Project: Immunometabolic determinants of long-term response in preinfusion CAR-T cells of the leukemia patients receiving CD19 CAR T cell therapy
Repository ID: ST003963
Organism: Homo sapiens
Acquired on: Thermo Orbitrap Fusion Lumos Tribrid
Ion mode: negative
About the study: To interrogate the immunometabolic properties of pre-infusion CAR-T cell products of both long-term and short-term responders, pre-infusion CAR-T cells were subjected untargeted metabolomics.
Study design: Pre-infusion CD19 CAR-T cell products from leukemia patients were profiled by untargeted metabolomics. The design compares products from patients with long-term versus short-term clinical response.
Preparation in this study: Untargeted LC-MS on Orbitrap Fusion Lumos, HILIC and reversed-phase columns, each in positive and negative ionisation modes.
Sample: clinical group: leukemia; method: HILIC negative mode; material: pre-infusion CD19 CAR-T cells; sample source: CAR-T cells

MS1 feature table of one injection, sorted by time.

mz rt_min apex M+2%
195.089 8.17 4.8e4 -
174.947 8.17 3.3e4 -
288.909 8.17 1.8e5 -
129.056 8.17 1.6e5 -
78.959 8.17 1.6e5 -
202.476 8.17 9.7e4 -
201.352 8.17 7.7e4 -
335.938 8.17 7.2e4 -
287.911 8.17 6.6e4 -
156.944 8.17 6.1e4 -
412.825 8.17 5.4e4 -
350.075 8.18 3.6e4 -
212.928 8.18 3.2e4 -
309.068 8.19 3.9e4 -
163.025 8.19 3.0e4 -
141.023 8.20 3.6e4 -
402.164 8.20 2.8e4 -
72.993 8.21 2.0e5 -
457.167 8.21 2.0e5 -
203.020 8.21 4.8e4 -
218.066 8.21 4.5e4 -
230.039 8.21 3.5e4 -
178.293 8.21 3.3e4 -
151.040 8.21 2.9e4 -
128.035 8.22 2.7e5 -
319.027 8.22 2.6e5 6
250.981 8.22 1.6e5 -
346.879 8.22 3.6e4 -
378.994 8.22 3.4e4 -
214.048 8.23 3.3e5 -
127.051 8.23 2.8e5 -
313.113 8.23 1.2e5 -
99.009 8.23 9.0e4 -
397.004 8.23 5.7e4 -
193.036 8.23 3.7e4 -
96.970 8.24 2.3e5 -
234.929 8.24 5.5e4 -
400.976 8.24 4.5e4 -
131.035 8.26 1.7e5 -
118.023 8.26 9.3e4 -
